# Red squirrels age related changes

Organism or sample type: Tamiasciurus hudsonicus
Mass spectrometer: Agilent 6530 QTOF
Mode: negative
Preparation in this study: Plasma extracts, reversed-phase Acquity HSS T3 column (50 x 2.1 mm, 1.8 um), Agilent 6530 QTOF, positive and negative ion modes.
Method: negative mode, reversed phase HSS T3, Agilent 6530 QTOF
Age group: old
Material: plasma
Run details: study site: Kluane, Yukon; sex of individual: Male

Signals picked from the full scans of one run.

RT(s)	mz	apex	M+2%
913	345.166	5.5e3	-
913	389.986	5.1e3	89
913	459.296	4.8e3	-
913	359.185	4.0e3	-
913	401.216	3.3e3	-
913	167.144	2.7e3	-
913	549.261	2.3e3	-
913	325.133	2.2e3	-
913	288.110	2.0e3	-
913	539.240	1.7e3	68
913	357.014	1.7e3	-
913	481.272	7.7e3	-
913	305.160	3.0e3	-
913	289.107	2.7e3	-
913	329.070	2.1e3	20
913	393.981	1.7e3	-
914	329.166	2.7e3	-
916	187.133	3.5e3	-
916	207.051	1.9e3	-
916	221.117	5.6e3	-
916	577.231	4.4e3	-
918	441.177	4.3e3	-
918	207.836	4.3e3	-
918	291.160	3.3e3	-
918	193.088	2.7e3	-
919	683.257	1.8e3	-
920	523.233	4.5e3	-
921	363.055	1.9e3	-
921	973.500	1.7e3	19
923	419.209	2.0e3	-
923	265.851	2.1e3	-
923	531.224	1.7e3	-
923	164.926	1.7e3	-
924	313.156	1.8e3	-
925	288.620	2.5e3	-
925	215.868	2.0e3	-
926	409.222	3.4e3	-
927	199.133	2.6e3	-
927	214.145	2.2e3	-
927	399.194	3.3e3	-
